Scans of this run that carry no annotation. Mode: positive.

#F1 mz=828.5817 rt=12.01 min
ions = [(146.980, 1.00), (645.482, 0.83), (646.495, 0.56), (825.674, 0.30), (623.507, 0.27), (789.143, 0.25), (184.073, 0.25), (647.495, 0.21), (216.925, 0.20), (133.099, 0.19), (788.128, 0.19), (769.446, 0.18), (625.520, 0.17), (770.471, 0.17), (823.672, 0.17), (149.136, 0.16), (311.250, 0.16), (202.895, 0.15), (825.530, 0.14), (438.695, 0.13), (727.481, 0.12), (248.246, 0.12), (95.090, 0.12), (706.593, 0.12), (735.504, 0.12), (809.632, 0.12), (147.006, 0.11), (411.277, 0.11)]

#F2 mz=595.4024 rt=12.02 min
ions = [(525.281, 1.00), (527.292, 0.82), (593.362, 0.61), (511.284, 0.55), (592.389, 0.54), (551.795, 0.52), (593.276, 0.52), (526.289, 0.52), (341.175, 0.50), (173.075, 0.48), (571.336, 0.48), (122.102, 0.48), (206.053, 0.47), (368.707, 0.47), (563.347, 0.44), (593.499, 0.44), (283.265, 0.43), (438.970, 0.43), (524.785, 0.43), (423.908, 0.43), (569.308, 0.42), (229.030, 0.41), (252.879, 0.40), (351.184, 0.40), (481.329, 0.40), (502.383, 0.40), (577.559, 0.39), (264.270, 0.39)]

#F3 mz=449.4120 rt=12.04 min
ions = [(381.294, 1.00), (447.218, 0.99), (447.178, 0.74), (446.789, 0.52), (320.265, 0.50), (312.898, 0.49), (175.949, 0.43), (333.228, 0.40), (382.298, 0.39), (273.871, 0.38), (393.210, 0.38), (417.749, 0.36), (446.246, 0.36), (391.248, 0.35), (273.094, 0.34), (330.235, 0.34), (416.782, 0.33), (226.951, 0.31), (331.727, 0.31), (277.130, 0.30), (441.103, 0.30), (442.114, 0.29), (379.927, 0.28), (390.186, 0.28), (447.325, 0.28), (447.422, 0.28), (337.173, 0.27), (140.112, 0.26)]

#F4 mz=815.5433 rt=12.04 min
ions = [(146.980, 1.00), (811.595, 0.75), (812.610, 0.66), (569.440, 0.49), (239.162, 0.48), (670.490, 0.47), (184.075, 0.46), (292.238, 0.42), (407.300, 0.40), (727.496, 0.40), (811.075, 0.40), (543.568, 0.36), (693.433, 0.36), (813.522, 0.36), (812.072, 0.36), (266.247, 0.35), (95.080, 0.34), (750.961, 0.34), (462.400, 0.34), (811.689, 0.33), (329.300, 0.32), (619.469, 0.32), (753.511, 0.32), (455.309, 0.32), (803.568, 0.32), (219.216, 0.31), (282.956, 0.31), (643.531, 0.31)]

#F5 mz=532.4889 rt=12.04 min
ions = [(166.030, 1.00), (363.158, 1.00), (529.412, 0.97), (529.300, 0.93), (372.979, 0.90), (530.337, 0.79), (491.420, 0.77), (466.220, 0.75), (528.584, 0.75), (446.858, 0.72), (487.330, 0.70), (227.199, 0.69), (364.175, 0.69), (465.228, 0.69), (527.496, 0.69), (174.940, 0.68), (529.825, 0.68), (197.854, 0.66), (333.116, 0.65), (487.964, 0.65), (380.944, 0.63), (239.147, 0.62), (488.263, 0.62), (392.930, 0.59), (484.323, 0.59), (486.769, 0.59), (287.142, 0.58), (481.053, 0.58)]

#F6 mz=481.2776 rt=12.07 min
ions = [(479.252, 1.00), (373.217, 0.59), (195.084, 0.53), (317.086, 0.51), (478.282, 0.50), (316.183, 0.50), (354.794, 0.48), (382.159, 0.48), (474.803, 0.47), (414.948, 0.46), (478.773, 0.45), (298.072, 0.44), (202.960, 0.42), (461.250, 0.42), (461.352, 0.42), (240.268, 0.41), (434.786, 0.41), (433.368, 0.39), (478.223, 0.36), (441.294, 0.35), (479.157, 0.35)]

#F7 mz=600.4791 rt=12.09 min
ions = [(532.470, 1.00), (533.467, 0.36), (598.385, 0.25), (597.387, 0.20), (534.482, 0.12), (534.518, 0.11), (573.525, 0.09), (150.100, 0.09), (535.237, 0.09), (226.947, 0.09), (417.253, 0.09), (395.149, 0.09), (213.068, 0.08), (560.398, 0.08), (391.200, 0.08), (530.309, 0.08), (406.184, 0.08), (454.256, 0.08), (449.364, 0.08), (400.212, 0.08), (533.311, 0.08), (598.429, 0.08), (273.189, 0.07), (447.388, 0.07), (275.110, 0.07), (391.248, 0.07), (513.209, 0.07), (427.244, 0.06)]

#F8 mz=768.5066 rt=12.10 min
ions = [(184.072, 1.00), (226.951, 0.56), (623.493, 0.48), (766.536, 0.47), (566.884, 0.41), (146.978, 0.39), (753.527, 0.38), (727.501, 0.35), (766.474, 0.35), (624.492, 0.33), (728.537, 0.32), (700.492, 0.31), (544.440, 0.30), (645.500, 0.30), (764.520, 0.30), (768.506, 0.28), (634.933, 0.27), (766.975, 0.27), (457.234, 0.27), (634.482, 0.27), (339.211, 0.26), (452.232, 0.26), (245.224, 0.26), (158.963, 0.25), (498.897, 0.25), (702.483, 0.25), (393.210, 0.25), (125.096, 0.24)]

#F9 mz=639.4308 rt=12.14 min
ions = [(569.316, 1.00), (635.525, 0.99), (574.516, 0.76), (637.380, 0.56), (636.515, 0.49), (637.437, 0.44), (283.264, 0.42), (419.223, 0.42), (579.493, 0.41), (158.965, 0.39), (301.155, 0.38), (499.916, 0.36), (636.906, 0.36), (255.938, 0.35), (209.094, 0.34), (432.372, 0.34), (631.366, 0.34), (217.080, 0.33), (104.108, 0.33), (314.230, 0.33), (635.431, 0.33), (159.980, 0.32), (437.238, 0.32), (636.408, 0.32), (122.095, 0.31), (155.067, 0.30), (493.451, 0.30), (571.351, 0.30)]

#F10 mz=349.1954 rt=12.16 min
ions = [(347.154, 1.00), (262.262, 0.56), (315.758, 0.54), (242.834, 0.53), (290.356, 0.52), (117.020, 0.51), (347.205, 0.50), (139.087, 0.48), (334.719, 0.48), (153.990, 0.46), (175.145, 0.46), (311.850, 0.44), (347.294, 0.43), (346.157, 0.41), (178.048, 0.40), (269.072, 0.35), (260.047, 0.33), (347.075, 0.33)]

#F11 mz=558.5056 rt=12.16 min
ions = [(541.088, 1.00), (152.122, 0.97), (226.944, 0.95), (121.070, 0.94), (491.437, 0.83), (555.470, 0.83), (419.149, 0.78), (359.226, 0.76), (208.139, 0.75), (217.103, 0.75), (443.244, 0.73), (556.551, 0.73), (318.195, 0.71), (137.056, 0.70), (216.926, 0.70), (490.326, 0.70), (253.141, 0.68), (556.468, 0.68), (449.245, 0.67), (502.386, 0.67), (541.264, 0.67), (555.304, 0.67), (556.360, 0.67), (275.113, 0.65), (393.210, 0.65), (488.904, 0.65), (214.077, 0.62), (294.934, 0.62)]

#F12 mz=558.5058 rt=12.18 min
ions = [(555.443, 1.00), (555.284, 0.99), (556.310, 0.88), (518.813, 0.71), (246.125, 0.70), (244.054, 0.69), (260.191, 0.65), (538.717, 0.65), (265.961, 0.61), (304.148, 0.61), (495.592, 0.61), (492.690, 0.60), (491.396, 0.58), (539.609, 0.57), (492.320, 0.56), (538.182, 0.56), (287.199, 0.54), (470.301, 0.54), (499.034, 0.54), (226.949, 0.53), (300.043, 0.53), (367.413, 0.53), (280.259, 0.52), (440.430, 0.52), (556.426, 0.52), (556.802, 0.52), (245.876, 0.51), (287.145, 0.51)]

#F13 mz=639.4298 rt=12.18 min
ions = [(569.311, 1.00), (570.316, 0.74), (637.493, 0.66), (228.954, 0.60), (261.128, 0.55), (215.085, 0.53), (557.276, 0.51), (313.271, 0.50), (161.016, 0.49), (553.848, 0.48), (566.225, 0.48), (363.943, 0.47), (418.921, 0.47), (186.087, 0.46), (368.367, 0.44), (636.383, 0.43), (309.273, 0.42), (265.971, 0.41), (393.909, 0.41), (633.686, 0.41), (635.521, 0.41), (351.149, 0.40), (401.933, 0.40), (575.461, 0.40), (637.764, 0.40), (260.025, 0.39), (283.274, 0.39), (533.461, 0.39)]

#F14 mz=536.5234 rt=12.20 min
ions = [(262.252, 1.00), (518.490, 0.99), (519.494, 0.49), (263.254, 0.36), (500.480, 0.13), (280.261, 0.12), (520.496, 0.11), (264.266, 0.11), (236.238, 0.08), (250.252, 0.07), (501.487, 0.06), (502.491, 0.06), (265.274, 0.06), (282.275, 0.04)]

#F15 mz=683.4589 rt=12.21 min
ions = [(184.072, 1.00), (681.504, 0.72), (613.348, 0.51), (681.385, 0.48), (679.503, 0.47), (446.652, 0.42), (581.821, 0.42), (375.149, 0.42), (185.066, 0.40), (270.987, 0.40), (273.183, 0.40), (122.093, 0.39), (547.452, 0.39), (611.900, 0.38), (680.471, 0.38), (297.186, 0.38), (646.951, 0.38), (131.993, 0.37), (325.218, 0.37), (617.511, 0.37), (395.308, 0.36), (485.448, 0.35), (449.532, 0.34), (311.288, 0.33), (463.226, 0.33), (533.337, 0.33), (597.400, 0.33), (147.078, 0.32)]

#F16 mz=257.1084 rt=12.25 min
ions = [(208.011, 1.00), (129.989, 0.88), (159.078, 0.84), (251.754, 0.70), (211.052, 0.66), (192.962, 0.63), (174.874, 0.62), (239.148, 0.62), (149.131, 0.59), (213.181, 0.57), (103.075, 0.53)]

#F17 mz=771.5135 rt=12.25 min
ions = [(184.074, 1.00), (498.911, 0.79), (146.981, 0.78), (430.907, 0.71), (701.491, 0.71), (769.753, 0.67), (769.616, 0.66), (362.926, 0.63), (652.456, 0.62), (158.960, 0.59), (442.244, 0.48), (185.998, 0.45), (767.533, 0.45), (566.924, 0.41), (153.088, 0.40), (638.358, 0.40), (768.588, 0.40), (197.074, 0.39), (441.232, 0.39), (667.460, 0.39), (327.220, 0.38), (769.500, 0.38), (282.251, 0.38), (746.981, 0.38), (226.951, 0.37), (555.559, 0.37), (767.588, 0.37), (353.028, 0.36)]

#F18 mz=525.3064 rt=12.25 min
ions = [(518.323, 1.00), (522.313, 0.92), (311.194, 0.91), (523.256, 0.86), (387.911, 0.85), (397.177, 0.85), (523.442, 0.85), (454.991, 0.82), (456.316, 0.82), (325.172, 0.80), (523.599, 0.77), (523.340, 0.75), (133.082, 0.71), (216.930, 0.68), (381.321, 0.66), (379.202, 0.65), (403.719, 0.63), (441.245, 0.63), (522.259, 0.63), (329.076, 0.62), (437.167, 0.62), (184.979, 0.58), (484.183, 0.58), (255.149, 0.57), (284.126, 0.54), (453.172, 0.54), (487.358, 0.54)]

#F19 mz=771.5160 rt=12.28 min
ions = [(226.946, 1.00), (700.488, 0.89), (430.915, 0.64), (362.927, 0.58), (566.885, 0.45), (769.578, 0.42), (752.521, 0.38), (498.895, 0.38), (726.503, 0.38), (725.539, 0.37), (769.637, 0.37), (769.723, 0.33), (146.982, 0.31), (173.016, 0.31), (519.398, 0.29), (245.231, 0.29), (441.253, 0.29), (518.424, 0.29), (157.107, 0.28), (147.119, 0.27), (401.934, 0.27), (429.336, 0.27), (587.466, 0.26), (178.109, 0.25), (541.409, 0.25), (634.886, 0.24), (662.043, 0.24), (756.434, 0.24)]

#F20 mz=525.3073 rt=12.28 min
ions = [(522.600, 1.00), (523.282, 0.87), (212.151, 0.69), (403.171, 0.66), (523.205, 0.66), (523.588, 0.64), (388.855, 0.61), (522.306, 0.57), (173.079, 0.56), (255.012, 0.56), (456.265, 0.56), (463.278, 0.56), (509.395, 0.56), (261.126, 0.55), (133.082, 0.54), (191.104, 0.54), (196.131, 0.54), (337.126, 0.54), (471.230, 0.54), (294.309, 0.53), (406.822, 0.53), (232.087, 0.52), (341.292, 0.51), (433.357, 0.51), (455.318, 0.51), (458.933, 0.51), (492.285, 0.51), (504.530, 0.51)]

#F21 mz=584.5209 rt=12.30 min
ions = [(581.366, 1.00), (518.482, 0.51), (271.077, 0.48), (555.377, 0.48), (503.316, 0.43), (559.361, 0.43), (222.745, 0.42), (508.924, 0.41), (536.357, 0.39), (489.474, 0.38), (581.296, 0.38), (582.553, 0.38), (527.237, 0.38), (541.293, 0.38), (582.880, 0.38), (209.045, 0.36), (379.921, 0.36), (581.435, 0.36), (157.097, 0.36), (200.964, 0.36), (542.304, 0.36), (543.217, 0.36), (158.963, 0.35), (568.513, 0.35), (233.146, 0.33), (582.354, 0.33), (202.069, 0.32), (316.142, 0.32)]

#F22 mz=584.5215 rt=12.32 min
ions = [(581.351, 1.00), (582.435, 0.92), (517.234, 0.89), (519.503, 0.84), (541.434, 0.76), (446.405, 0.74), (327.142, 0.73), (243.949, 0.69), (273.052, 0.69), (132.079, 0.67), (214.109, 0.64), (250.018, 0.64), (452.183, 0.64), (283.171, 0.61), (167.081, 0.60), (262.257, 0.60), (311.286, 0.60), (315.134, 0.60), (537.456, 0.60), (111.116, 0.59), (250.251, 0.59), (581.248, 0.59), (542.308, 0.58), (401.269, 0.56), (283.929, 0.54), (362.913, 0.54), (497.207, 0.54), (447.902, 0.52)]

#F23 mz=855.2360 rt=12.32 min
ions = [(373.104, 1.00), (355.071, 0.79), (122.093, 0.63), (226.952, 0.60), (146.979, 0.59), (445.124, 0.59), (853.510, 0.56), (357.068, 0.54), (853.239, 0.48), (820.533, 0.48), (752.529, 0.47), (824.636, 0.47), (501.314, 0.39), (265.968, 0.39), (273.177, 0.39), (360.025, 0.38), (447.120, 0.36), (853.559, 0.36), (299.052, 0.35), (343.015, 0.34), (371.101, 0.34), (853.721, 0.34), (223.059, 0.33), (448.118, 0.33), (787.433, 0.33), (411.237, 0.32), (506.459, 0.32), (603.546, 0.32)]

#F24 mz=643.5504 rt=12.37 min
ions = [(264.266, 1.00), (341.307, 0.67), (252.265, 0.55), (630.616, 0.54), (340.290, 0.46), (479.980, 0.28), (172.015, 0.28), (640.395, 0.28), (641.472, 0.24), (609.270, 0.23), (264.315, 0.23), (540.547, 0.23), (640.490, 0.23), (638.894, 0.22), (95.084, 0.21), (282.137, 0.21), (578.753, 0.21), (640.198, 0.21), (364.357, 0.20), (568.808, 0.20), (606.582, 0.20), (274.058, 0.20), (539.468, 0.20), (243.122, 0.19), (606.440, 0.19), (641.381, 0.19), (282.284, 0.19), (375.272, 0.19)]

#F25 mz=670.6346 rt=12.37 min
ions = [(668.402, 1.00), (611.737, 0.69), (265.967, 0.68), (656.152, 0.67), (609.908, 0.66), (564.928, 0.64), (226.948, 0.60), (652.605, 0.60), (401.976, 0.57), (465.708, 0.56), (667.399, 0.56), (585.270, 0.52), (109.026, 0.51), (241.079, 0.51), (580.626, 0.51), (199.148, 0.50), (227.952, 0.50), (339.291, 0.50), (370.347, 0.50), (482.262, 0.50), (496.823, 0.50), (307.229, 0.49), (566.883, 0.49), (668.530, 0.49), (668.590, 0.49), (419.242, 0.48), (498.900, 0.48), (420.836, 0.47)]

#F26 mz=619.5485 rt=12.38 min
ions = [(264.270, 1.00), (617.505, 0.58), (341.299, 0.56), (604.602, 0.51), (232.981, 0.33), (337.267, 0.31), (228.111, 0.30), (605.532, 0.30), (153.167, 0.29), (478.390, 0.29), (137.128, 0.28), (602.219, 0.28), (312.328, 0.27), (339.291, 0.27), (146.974, 0.26), (301.979, 0.26), (350.929, 0.24), (600.609, 0.22), (158.962, 0.21), (311.249, 0.21), (586.596, 0.21), (265.270, 0.21), (314.279, 0.21), (515.327, 0.21), (603.523, 0.19)]

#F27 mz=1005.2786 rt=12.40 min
ions = [(1003.245, 1.00), (431.106, 0.09), (224.059, 0.09), (367.783, 0.09), (408.332, 0.09), (574.865, 0.08), (628.424, 0.08), (446.127, 0.08), (445.114, 0.08), (226.944, 0.08), (619.468, 0.08), (432.073, 0.07), (447.106, 0.07), (802.536, 0.07), (754.536, 0.07), (870.531, 0.07), (373.098, 0.07), (995.332, 0.07), (146.981, 0.07), (299.048, 0.07), (504.105, 0.07), (377.090, 0.07), (505.102, 0.07), (752.530, 0.06), (836.439, 0.06), (301.064, 0.06), (302.059, 0.06), (203.178, 0.06)]

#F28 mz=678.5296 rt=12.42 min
ions = [(184.072, 1.00), (185.074, 0.30), (675.563, 0.18), (264.264, 0.14), (111.975, 0.14), (104.108, 0.12), (184.855, 0.11), (139.932, 0.11), (158.966, 0.10), (539.167, 0.10), (325.269, 0.09), (666.505, 0.09), (675.374, 0.09), (432.915, 0.08), (660.643, 0.08), (166.067, 0.08), (267.053, 0.08), (320.953, 0.08), (362.924, 0.07), (661.658, 0.07), (339.252, 0.07), (542.492, 0.07), (575.282, 0.07), (114.135, 0.07), (182.179, 0.07)]

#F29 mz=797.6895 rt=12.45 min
ions = [(184.073, 1.00), (146.980, 0.77), (619.468, 0.62), (542.494, 0.47), (726.549, 0.40), (795.646, 0.30), (145.099, 0.29), (544.498, 0.26), (597.474, 0.23), (430.909, 0.22), (521.463, 0.20), (549.489, 0.20), (419.272, 0.20), (301.296, 0.19), (175.166, 0.19), (465.284, 0.19), (546.569, 0.18), (123.117, 0.18), (363.294, 0.17), (625.520, 0.17), (297.009, 0.17), (489.242, 0.17), (603.529, 0.17), (765.710, 0.17), (493.544, 0.16), (237.105, 0.16), (457.222, 0.16), (619.291, 0.16)]

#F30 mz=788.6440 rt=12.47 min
ions = [(184.073, 1.00), (786.504, 0.15), (725.553, 0.12), (786.597, 0.11), (185.076, 0.10), (542.489, 0.09), (186.076, 0.08), (784.569, 0.08), (785.602, 0.07), (124.999, 0.07), (786.690, 0.07), (649.524, 0.06), (131.083, 0.06), (666.476, 0.05), (267.260, 0.05), (125.023, 0.05), (145.101, 0.05), (147.112, 0.05), (164.146, 0.05), (115.957, 0.05), (226.946, 0.05), (493.423, 0.05), (520.509, 0.05), (523.463, 0.05), (616.930, 0.05), (105.070, 0.05), (165.162, 0.05), (207.090, 0.05)]

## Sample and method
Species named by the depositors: Homo sapiens
Acquired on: maXis
Study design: Tandem MS dataset of lung samples from cystic fibrosis patients, extracted with ethyl acetate or methanol. The design compares the two extraction solvents across samples.
Preparation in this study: Samples extracted with ethyl acetate or methanol; analysed by LC-MS/MS on a maXis qTOF instrument.
Clinical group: cystic fibrosis
Extract: methanol
Dataset: Lung cysticFibrosis tandemMS
